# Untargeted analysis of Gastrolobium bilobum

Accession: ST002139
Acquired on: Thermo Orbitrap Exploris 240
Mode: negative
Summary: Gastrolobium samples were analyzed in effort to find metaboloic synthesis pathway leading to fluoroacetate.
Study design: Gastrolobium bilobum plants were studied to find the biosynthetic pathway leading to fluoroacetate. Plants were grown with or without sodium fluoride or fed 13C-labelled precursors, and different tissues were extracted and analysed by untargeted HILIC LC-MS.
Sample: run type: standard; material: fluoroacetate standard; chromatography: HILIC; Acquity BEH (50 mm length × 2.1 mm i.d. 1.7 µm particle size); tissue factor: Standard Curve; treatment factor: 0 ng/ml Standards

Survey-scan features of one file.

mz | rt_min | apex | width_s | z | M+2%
214.9289 | 0.35 | 2.7e5 | 2 | - | -
249.9969 | 0.35 | 1.8e5 | 1 | - | -
121.0295 | 0.35 | 5.8e4 | 1 | - | -
138.8901 | 0.35 | 2.5e4 | 4 | - | -
264.9447 | 0.35 | 7.3e4 | 2 | - | -
255.9319 | 0.35 | 6.5e4 | 1 | - | -
233.9028 | 0.35 | 4.6e4 | 2 | - | -
188.9419 | 0.35 | 3.1e4 | 2 | - | -
271.1231 | 0.35 | 2.6e4 | 1 | - | -
305.9475 | 0.35 | 2.6e4 | 1 | - | -
334.1190 | 0.35 | 2.6e4 | 1 | - | -
215.9290 | 0.35 | 2.4e4 | 3 | - | -
316.9094 | 0.36 | 1.3e5 | 16 | - | -
390.1563 | 0.36 | 2.7e4 | 1 | - | -
249.1529 | 0.36 | 1.2e5 | 1 | - | -
318.1243 | 0.36 | 5.4e4 | 3 | - | -
185.9625 | 0.36 | 3.3e4 | 1 | - | -
150.8897 | 0.36 | 3.0e4 | 1 | - | -
277.1843 | 0.36 | 5.6e4 | 3 | - | -
202.9653 | 0.36 | 4.8e4 | 1 | - | -
173.0456 | 0.36 | 4.0e4 | 3 | - | -
284.8384 | 0.36 | 8.9e4 | 2 | - | -
247.9176 | 0.36 | 8.1e4 | 4 | - | -
219.8455 | 0.36 | 3.8e4 | 4 | - | -
305.2157 | 0.36 | 3.5e4 | 2 | - | -
194.9886 | 0.36 | 3.1e4 | 5 | - | -
294.8964 | 0.36 | 2.5e4 | 2 | - | -
162.9138 | 0.37 | 2.2e5 | 4 | 1 | -
389.0637 | 0.37 | 1.7e5 | 3 | - | -
316.9213 | 0.37 | 1.4e5 | 4 | - | -
244.8969 | 0.37 | 1.4e5 | 4 | - | -
159.9191 | 0.37 | 1.0e5 | 2 | - | -
222.8299 | 0.37 | 9.8e4 | 1 | - | -
309.8602 | 0.37 | 9.1e4 | 2 | - | -
352.9926 | 0.37 | 7.0e4 | 3 | - | -
202.9290 | 0.37 | 6.4e4 | 4 | - | -
336.8791 | 0.37 | 6.1e4 | 1 | - | -
510.1125 | 0.37 | 4.8e4 | 2 | - | -
258.8191 | 0.37 | 4.2e4 | 4 | - | -
368.9662 | 0.37 | 3.5e4 | 2 | - | -
401.8996 | 0.37 | 3.0e4 | 3 | - | -
82.0285 | 0.37 | 2.9e4 | 6 | - | -
387.8433 | 0.37 | 2.6e4 | 2 | - | -
240.9021 | 0.37 | 2.6e5 | 4 | - | -
249.9218 | 0.37 | 2.2e5 | 4 | 1 | -
246.9274 | 0.37 | 9.9e4 | 5 | - | -
163.9121 | 0.37 | 7.5e4 | 2 | - | -
159.8869 | 0.37 | 7.4e4 | 4 | - | -
234.8201 | 0.37 | 7.0e4 | 2 | - | -
163.8974 | 0.37 | 6.7e4 | 5 | - | -
220.9270 | 0.37 | 6.4e4 | 4 | - | -
148.9702 | 0.37 | 6.2e4 | 3 | - | -
425.1350 | 0.37 | 6.0e4 | 1 | - | -
297.8693 | 0.37 | 5.9e4 | 1 | - | -
249.8489 | 0.37 | 5.6e4 | 4 | - | -
186.9058 | 0.37 | 5.0e4 | 3 | - | -
62.9854 | 0.37 | 3.6e4 | 4 | - | -
251.8460 | 0.37 | 3.5e4 | 3 | - | -
379.8656 | 0.37 | 3.1e4 | 4 | - | -
263.9176 | 0.37 | 2.9e4 | 2 | - | -
212.8847 | 0.37 | 2.7e4 | 3 | - | -
250.8917 | 0.37 | 1.8e5 | 2 | - | -
282.9021 | 0.37 | 1.3e5 | 4 | - | -
282.8411 | 0.37 | 1.1e5 | 4 | - | -
225.8699 | 0.37 | 1.0e5 | 4 | - | -
224.8270 | 0.37 | 9.7e4 | 4 | - | -
474.0411 | 0.37 | 5.4e4 | 2 | - | -
321.1668 | 0.37 | 5.0e4 | 1 | - | -
197.8522 | 0.37 | 4.9e4 | 4 | - | -
195.8552 | 0.37 | 3.6e4 | 4 | - | -
405.0374 | 0.37 | 3.1e4 | 2 | - | -
546.1834 | 0.37 | 3.0e4 | 2 | - | -
192.8406 | 0.37 | 2.7e4 | 8 | - | -
132.9918 | 0.37 | 2.6e4 | 1 | - | -
162.9399 | 0.37 | 1.7e5 | 5 | - | -
259.8162 | 0.37 | 1.6e5 | 4 | - | -
204.9319 | 0.37 | 1.2e5 | 4 | - | -
246.8949 | 0.37 | 6.7e4 | 4 | - | -
63.9926 | 0.37 | 5.2e4 | 3 | - | -
311.8572 | 0.37 | 3.8e4 | 4 | - | -
156.8658 | 0.37 | 3.3e4 | 6 | - | -
186.8977 | 0.37 | 3.1e4 | 1 | - | -
292.8700 | 0.37 | 3.1e4 | 2 | - | -
371.8617 | 0.37 | 2.5e4 | 2 | - | -
216.8770 | 0.38 | 8.8e4 | 3 | - | -
333.8996 | 0.38 | 5.9e4 | 4 | - | -
332.8953 | 0.38 | 5.0e4 | 4 | - | -
250.9199 | 0.38 | 4.6e4 | 4 | - | -
299.8662 | 0.38 | 4.5e4 | 4 | - | -
239.9037 | 0.38 | 4.5e4 | 2 | - | -
258.1710 | 0.38 | 4.4e4 | 1 | - | -
314.8788 | 0.38 | 3.8e4 | 10 | - | -
268.0150 | 0.38 | 3.7e4 | 1 | - | -
168.9894 | 0.38 | 3.6e4 | 4 | - | -
187.0611 | 0.38 | 2.5e4 | 1 | - | -
160.0377 | 0.38 | 3.9e4 | 9 | - | -
444.0040 | 0.38 | 3.3e4 | 2 | - | -
202.9062 | 0.38 | 3.3e4 | 4 | - | -
224.9088 | 0.38 | 8.1e4 | 4 | - | -
218.8765 | 0.38 | 6.5e4 | 5 | - | -
189.8581 | 0.38 | 7.3e4 | 5 | - | -
188.9040 | 0.38 | 3.5e4 | 1 | - | -
226.8239 | 0.39 | 3.9e4 | 4 | - | -
187.8610 | 0.39 | 1.1e5 | 5 | - | -
238.8931 | 0.39 | 4.9e4 | 2 | - | -
317.8305 | 0.39 | 3.7e4 | 4 | - | -
215.0925 | 0.39 | 6.1e4 | 2 | - | -
204.9256 | 0.39 | 3.0e4 | 1 | - | -
120.0315 | 0.39 | 1.5e5 | 1 | - | -
129.9364 | 0.39 | 1.1e5 | 35 | - | -
68.0016 | 0.39 | 1.1e5 | 3 | - | -
201.0768 | 0.39 | 7.6e4 | 1 | - | -
249.8920 | 0.39 | 6.7e4 | 4 | - | -
209.9491 | 0.39 | 3.7e4 | 4 | - | -
203.0749 | 0.39 | 2.5e4 | 4 | - | -
199.0066 | 0.39 | 2.5e4 | 1 | - | -
261.8924 | 0.40 | 4.3e4 | 4 | - | -
263.8898 | 0.40 | 3.6e4 | 4 | - | -
165.8945 | 0.40 | 3.4e4 | 5 | - | -
135.0425 | 0.40 | 3.3e4 | 5 | - | -
197.8079 | 0.40 | 2.1e5 | 6 | - | -
198.8507 | 0.40 | 1.2e5 | 4 | - | -
227.0595 | 0.40 | 5.0e4 | 4 | - | -
286.8838 | 0.40 | 4.8e4 | 5 | - | -
161.8847 | 0.40 | 4.7e4 | 4 | - | -
119.9076 | 0.40 | 4.6e4 | 5 | - | -
197.8899 | 0.40 | 3.6e4 | 5 | - | -
253.8268 | 0.40 | 3.4e4 | 4 | - | -
180.8876 | 0.40 | 2.9e4 | 3 | - | -
226.9092 | 0.40 | 9.9e4 | 5 | - | -
207.0696 | 0.40 | 5.0e4 | 1 | - | -
294.0422 | 0.40 | 4.9e4 | 1 | - | -
520.1656 | 0.40 | 4.7e4 | 1 | - | -
151.8741 | 0.40 | 3.2e4 | 2 | - | -
261.0780 | 0.40 | 2.7e4 | 1 | - | -
278.0680 | 0.40 | 2.6e5 | 1 | - | -
245.9030 | 0.40 | 9.6e4 | 4 | - | -
385.8479 | 0.40 | 6.5e4 | 4 | - | -
228.9046 | 0.40 | 5.2e4 | 4 | - | -
363.0459 | 0.40 | 5.2e4 | 1 | - | -
484.0946 | 0.40 | 3.5e4 | 1 | - | -
435.1880 | 0.40 | 1.4e5 | 1 | 1 | -
256.0861 | 0.40 | 8.8e4 | 1 | - | -
293.0157 | 0.40 | 6.9e4 | 1 | - | -
314.1391 | 0.40 | 6.7e4 | 1 | - | -
368.8577 | 0.40 | 3.0e4 | 2 | - | -
342.8524 | 0.40 | 2.6e4 | 1 | - | -
199.8050 | 0.41 | 1.1e5 | 5 | - | -
256.8219 | 0.41 | 4.1e4 | 4 | - | -
247.8923 | 0.41 | 2.1e5 | 4 | - | -
135.8948 | 0.41 | 1.7e5 | 15 | - | -
145.0507 | 0.41 | 6.4e4 | 3 | - | -
157.8628 | 0.41 | 4.8e4 | 5 | - | -
177.9084 | 0.41 | 4.6e4 | 4 | - | -
265.9722 | 0.41 | 4.5e4 | 8 | - | -
247.8994 | 0.41 | 3.4e4 | 4 | - | -
402.8376 | 0.41 | 2.7e4 | 4 | - | -
155.8656 | 0.41 | 2.4e5 | 5 | - | -
359.0263 | 0.41 | 5.7e4 | 3 | - | -
154.8688 | 0.41 | 5.2e4 | 5 | - | -
236.8173 | 0.41 | 3.1e4 | 2 | - | -
169.0215 | 0.41 | 3.1e4 | 4 | - | -
201.8590 | 0.41 | 3.0e4 | 6 | - | -
179.9242 | 0.41 | 2.6e4 | 1 | - | -
387.0211 | 0.41 | 4.6e4 | 3 | - | -
231.8847 | 0.41 | 3.0e4 | 5 | - | -
164.9380 | 0.41 | 2.7e4 | 1 | - | -
362.0445 | 0.42 | 3.1e4 | 3 | - | -
294.8969 | 0.42 | 2.7e4 | 1 | - | -
192.8405 | 0.42 | 2.7e4 | 1 | - | -
118.0159 | 0.42 | 2.7e4 | 1 | - | -
277.0668 | 0.42 | 9.4e4 | 3 | - | -
220.8730 | 0.42 | 2.6e4 | 2 | - | -
212.9108 | 0.43 | 1.5e5 | 37 | - | -
219.8723 | 0.43 | 4.0e4 | 1 | - | -
206.9215 | 0.43 | 3.4e4 | 2 | - | -
216.8807 | 0.43 | 6.4e4 | 7 | - | -
134.0346 | 0.43 | 3.1e4 | 1 | - | -
289.9020 | 0.43 | 4.0e4 | 4 | - | -
147.9630 | 0.43 | 2.9e4 | 1 | - | -
160.9184 | 0.43 | 5.1e4 | 10 | - | -
234.0344 | 0.43 | 3.0e4 | 5 | - | -
360.0023 | 0.44 | 2.9e4 | 1 | - | -
227.9066 | 0.44 | 2.7e4 | 5 | - | -
140.9861 | 0.44 | 2.8e4 | 3 | - | -
160.0377 | 0.44 | 2.6e4 | 8 | - | -
157.9009 | 0.44 | 7.6e4 | 24 | - | -
82.0285 | 0.44 | 2.5e4 | 2 | - | -
150.8896 | 0.44 | 3.1e4 | 6 | - | -
137.8919 | 0.45 | 6.3e4 | 13 | - | -
256.1053 | 0.45 | 3.3e4 | 1 | - | -
99.9258 | 0.45 | 1.7e5 | 30 | - | -
273.0953 | 0.45 | 1.2e5 | 1 | - | -
157.8720 | 0.45 | 3.6e4 | 3 | - | -
160.8421 | 0.45 | 2.7e4 | 1 | - | -
189.8617 | 0.45 | 4.0e4 | 1 | - | -
113.9262 | 0.45 | 2.6e4 | 4 | - | -
265.9505 | 0.45 | 2.9e4 | 4 | - | -
202.9064 | 0.45 | 2.5e4 | 2 | - | -
147.0186 | 0.45 | 2.4e4 | 2 | - | -
334.8917 | 0.46 | 3.9e4 | 4 | - | -
316.8906 | 0.46 | 3.0e4 | 3 | - | -
204.9246 | 0.46 | 6.8e4 | 8 | - | -
450.1534 | 0.46 | 2.8e4 | 2 | - | -
75.0087 | 0.46 | 6.3e4 | 11 | - | -
160.9355 | 0.46 | 5.2e4 | 5 | - | -
155.8742 | 0.46 | 4.6e4 | 9 | - | -
284.8412 | 0.47 | 3.3e4 | 10 | - | -
221.9029 | 0.47 | 9.5e4 | 27 | - | -
217.8539 | 0.47 | 3.4e4 | 2 | - | -
173.0456 | 0.47 | 2.9e4 | 6 | - | -
449.1503 | 0.47 | 7.4e4 | 3 | - | -
194.9886 | 0.47 | 4.6e4 | 3 | - | -
144.9160 | 0.48 | 3.7e4 | 5 | - | -
144.9918 | 0.48 | 2.5e4 | 5 | - | -
57.9757 | 0.48 | 3.7e4 | 7 | - | -
188.9497 | 0.48 | 1.4e5 | 2 | - | -
189.9498 | 0.48 | 2.5e4 | 1 | - | -
216.0878 | 0.48 | 2.9e4 | 5 | - | -
97.9649 | 0.48 | 2.5e4 | 5 | - | -
128.9596 | 0.49 | 8.6e4 | 5 | - | -
160.8421 | 0.49 | 3.0e4 | 7 | - | -
289.8905 | 0.49 | 3.6e4 | 8 | - | -
157.0117 | 0.49 | 2.5e4 | 3 | - | -
238.9317 | 0.49 | 3.1e4 | 4 | - | -
250.0479 | 0.49 | 2.9e4 | 2 | - | -
117.9287 | 0.50 | 8.3e4 | 14 | - | -
447.1344 | 0.50 | 4.6e4 | 4 | - | -
227.0548 | 0.50 | 4.1e4 | 1 | - | -
192.9113 | 0.50 | 2.9e4 | 2 | - | -
297.8231 | 0.50 | 2.6e4 | 3 | - | -
192.8405 | 0.50 | 2.6e4 | 2 | - | -
218.9694 | 0.50 | 4.4e4 | 5 | - | -
156.0183 | 0.50 | 3.8e4 | 7 | - | -
262.9760 | 0.50 | 3.0e4 | 7 | - | -
300.9200 | 0.50 | 2.4e4 | 2 | - | -
161.0456 | 0.51 | 3.6e4 | 14 | - | -
316.9480 | 0.51 | 3.1e4 | 2 | - | -
174.8871 | 0.51 | 3.9e4 | 15 | - | -
338.8784 | 0.51 | 2.4e4 | 1 | - | -
170.9443 | 0.52 | 3.0e4 | 2 | - | -
140.9861 | 0.52 | 3.2e4 | 6 | - | -
187.0977 | 0.52 | 2.8e4 | 2 | - | -
202.8821 | 0.52 | 4.0e4 | 9 | - | -
184.9160 | 0.52 | 3.5e4 | 12 | - | -
194.9243 | 0.52 | 2.6e4 | 8 | - | -
80.9748 | 0.53 | 9.3e4 | 12 | - | -
180.8997 | 0.53 | 3.1e4 | 3 | - | -
101.9414 | 0.53 | 2.5e4 | 3 | - | -
133.9918 | 0.53 | 1.0e5 | 5 | - | -
187.0613 | 0.53 | 3.7e4 | 3 | - | -
440.1361 | 0.53 | 3.4e4 | 3 | - | -
273.0954 | 0.53 | 4.3e4 | 2 | - | -
258.9158 | 0.53 | 2.6e4 | 12 | - | -
312.8362 | 0.54 | 1.5e5 | 36 | - | -
293.1761 | 0.54 | 6.9e4 | 26 | - | -
142.9818 | 0.54 | 2.4e4 | 1 | - | -
262.9760 | 0.54 | 2.4e4 | 3 | - | -
294.8310 | 0.54 | 3.2e4 | 11 | - | -
329.8105 | 0.55 | 2.7e4 | 5 | - | -
207.0510 | 0.55 | 2.7e4 | 1 | - | -
144.9918 | 0.55 | 2.4e4 | 1 | - | -
116.9209 | 0.55 | 4.2e4 | 5 | - | -
170.9443 | 0.56 | 2.6e4 | 3 | - | -
215.8768 | 0.56 | 5.6e4 | 9 | - | -
265.9506 | 0.56 | 3.7e4 | 7 | - | -
297.8229 | 0.56 | 3.2e4 | 16 | - | -
134.0347 | 0.56 | 2.6e4 | 5 | - | -
94.9250 | 0.56 | 3.6e4 | 11 | - | -
131.0350 | 0.56 | 6.6e4 | 1 | - | -
313.8366 | 0.56 | 4.5e4 | 9 | - | -
280.8984 | 0.56 | 3.2e4 | 12 | - | -
177.9031 | 0.57 | 5.4e4 | 10 | - | -
207.0697 | 0.57 | 2.4e4 | 4 | - | -
348.9074 | 0.57 | 7.6e4 | 29 | - | -
192.9114 | 0.57 | 2.7e4 | 6 | - | -
63.9924 | 0.57 | 2.4e4 | 2 | - | -
128.9596 | 0.57 | 1.0e5 | 7 | - | -
80.0016 | 0.57 | 4.2e4 | 8 | - | -
144.9159 | 0.57 | 4.2e4 | 3 | - | -
262.9078 | 0.57 | 2.8e4 | 8 | - | -
207.0510 | 0.57 | 2.6e4 | 1 | - | -
201.8590 | 0.57 | 2.4e4 | 2 | - | -
379.1565 | 0.58 | 2.6e4 | 2 | - | -
157.0118 | 0.58 | 2.5e4 | 3 | - | -
121.0394 | 0.58 | 2.4e4 | 2 | - | -
201.0769 | 0.58 | 2.9e4 | 4 | - | -
381.1742 | 0.58 | 2.8e4 | 8 | - | -
206.9217 | 0.58 | 2.4e4 | 4 | - | -
172.9580 | 0.58 | 2.4e4 | 5 | - | -
286.9120 | 0.59 | 3.3e4 | 5 | - | -
316.7391 | 0.59 | 3.0e4 | 1 | - | -
317.8307 | 0.59 | 2.7e4 | 8 | - | -
291.2000 | 0.60 | 3.4e4 | 7 | - | -
199.0065 | 0.60 | 2.6e4 | 2 | - | -
161.0456 | 0.60 | 2.5e4 | 3 | - | -
440.1358 | 0.60 | 2.4e4 | 4 | - | -
173.0456 | 0.60 | 2.4e4 | 2 | - | -
192.8406 | 0.60 | 2.7e4 | 3 | - | -
202.9062 | 0.60 | 2.4e4 | 1 | - | -
299.9192 | 0.60 | 1.5e5 | 65 | - | -
316.9481 | 0.61 | 2.8e4 | 8 | - | -
174.9262 | 0.61 | 3.0e4 | 4 | - | -
66.0098 | 0.61 | 7.8e4 | 2 | - | -
96.0203 | 0.61 | 3.4e4 | 8 | - | -
238.8931 | 0.61 | 2.9e4 | 6 | - | -
227.0590 | 0.62 | 4.8e4 | 12 | - | -
97.9649 | 0.62 | 3.0e4 | 5 | - | -
112.0153 | 0.62 | 2.9e4 | 4 | - | -
199.8050 | 0.62 | 2.7e4 | 4 | - | -
310.8419 | 0.62 | 2.7e4 | 5 | - | -
449.1502 | 0.62 | 8.0e4 | 4 | - | -
57.9756 | 0.62 | 3.6e4 | 2 | - | -
265.9724 | 0.62 | 2.6e4 | 5 | - | -
118.0159 | 0.62 | 2.4e4 | 2 | - | -
289.9020 | 0.63 | 3.0e4 | 5 | - | -
230.9602 | 0.63 | 5.4e4 | 2 | - | -
209.0854 | 0.63 | 3.0e4 | 2 | - | -
131.0350 | 0.64 | 5.5e4 | 2 | - | -
227.0545 | 0.64 | 4.4e4 | 4 | - | -
305.2156 | 0.64 | 2.8e4 | 2 | - | -
207.0511 | 0.64 | 2.8e4 | 2 | - | -
93.0206 | 0.64 | 1.4e5 | 2 | - | -
187.0612 | 0.64 | 6.0e4 | 2 | - | -
260.9163 | 0.64 | 3.1e4 | 1 | - | -
203.0752 | 0.64 | 2.5e4 | 4 | - | -
265.1480 | 0.65 | 3.7e4 | 7 | - | -
242.1763 | 0.65 | 2.8e4 | 7 | - | -
255.9271 | 0.65 | 2.4e4 | 2 | - | -
468.1671 | 0.65 | 2.9e4 | 3 | - | -
217.1194 | 0.65 | 2.7e4 | 14 | - | -
192.8406 | 0.65 | 3.1e4 | 6 | - | -
147.0187 | 0.65 | 2.9e4 | 10 | - | -
83.9310 | 0.65 | 2.8e4 | 7 | - | -
157.8627 | 0.65 | 2.5e4 | 2 | - | -
209.9190 | 0.65 | 2.5e4 | 2 | - | -
144.9160 | 0.66 | 3.5e4 | 8 | - | -
236.8305 | 0.66 | 2.9e4 | 10 | - | -
197.8898 | 0.66 | 2.8e4 | 2 | - | -
271.8959 | 0.66 | 2.5e4 | 4 | - | -
399.8441 | 0.66 | 3.0e4 | 8 | - | -
100.9291 | 0.66 | 3.4e4 | 6 | - | -
140.9861 | 0.66 | 3.0e4 | 4 | - | -
216.0878 | 0.66 | 3.0e4 | 1 | - | -
198.8507 | 0.67 | 3.0e4 | 5 | - | -
187.0977 | 0.67 | 2.4e4 | 8 | - | -
162.8391 | 0.67 | 4.1e4 | 2 | - | -
300.9200 | 0.67 | 2.4e4 | 5 | - | -
145.0507 | 0.67 | 3.8e4 | 4 | - | -
298.1566 | 0.67 | 2.4e4 | 4 | - | -
148.9702 | 0.67 | 3.4e4 | 1 | - | -
219.8723 | 0.68 | 3.3e4 | 14 | - | -
186.9342 | 0.68 | 2.4e4 | 1 | - | -
335.8912 | 0.69 | 3.4e4 | 2 | - | -
203.0740 | 0.69 | 2.7e4 | 8 | - | -
360.0022 | 0.69 | 2.5e4 | 1 | - | -
196.9022 | 0.69 | 3.9e4 | 1 | - | -
82.0285 | 0.69 | 3.2e4 | 12 | - | -
170.9443 | 0.69 | 3.0e4 | 9 | - | -
273.8829 | 0.69 | 2.6e4 | 10 | - | -
237.9500 | 0.69 | 3.4e4 | 7 | - | -
291.2001 | 0.70 | 3.9e4 | 19 | - | -
160.0378 | 0.70 | 3.2e4 | 8 | - | -
227.0537 | 0.70 | 3.7e4 | 1 | - | -
332.8832 | 0.70 | 2.5e4 | 1 | - | -
192.9114 | 0.70 | 3.0e4 | 9 | - | -
355.1583 | 0.71 | 2.6e5 | 46 | - | -
148.9702 | 0.71 | 4.0e4 | 2 | - | -
118.9268 | 0.71 | 2.7e4 | 8 | - | -
236.9604 | 0.71 | 2.7e4 | 3 | - | -
137.0357 | 0.72 | 4.5e4 | 2 | - | -
367.9064 | 0.72 | 3.2e4 | 13 | - | -
262.9760 | 0.72 | 2.7e4 | 12 | - | -
314.8787 | 0.73 | 2.7e4 | 8 | - | -
286.9120 | 0.73 | 2.7e4 | 2 | - | -
349.9096 | 0.73 | 2.4e4 | 1 | - | -
194.9243 | 0.73 | 2.9e4 | 5 | - | -
242.1763 | 0.73 | 3.3e4 | 9 | - | -
118.0159 | 0.73 | 2.4e4 | 2 | - | -
399.8439 | 0.74 | 2.8e4 | 2 | - | -
265.9723 | 0.74 | 2.7e4 | 4 | - | -
66.0098 | 0.74 | 8.9e4 | 1 | - | -
79.0176 | 0.74 | 4.8e4 | 1 | - | -
291.8572 | 0.74 | 3.1e4 | 16 | - | -
294.8311 | 0.75 | 3.0e4 | 11 | - | -
284.8412 | 0.75 | 2.9e4 | 3 | - | -
204.9318 | 0.75 | 2.8e4 | 6 | - | -
360.0021 | 0.75 | 2.6e4 | 3 | - | -
163.9857 | 0.75 | 2.5e4 | 3 | - | -
117.9287 | 0.75 | 7.8e4 | 12 | - | -
227.0549 | 0.75 | 4.3e4 | 1 | - | -
157.0117 | 0.75 | 2.6e4 | 2 | - | -
213.9371 | 0.75 | 2.4e4 | 8 | - | -
206.9216 | 0.75 | 2.5e4 | 4 | - | -
440.1359 | 0.76 | 3.2e4 | 3 | - | -
68.0142 | 0.76 | 5.7e4 | 9 | - | -
238.9317 | 0.76 | 3.3e4 | 9 | - | -
198.8507 | 0.76 | 3.2e4 | 4 | - | -
147.0187 | 0.76 | 3.0e4 | 4 | - | -
259.8162 | 0.76 | 2.8e4 | 6 | - | -
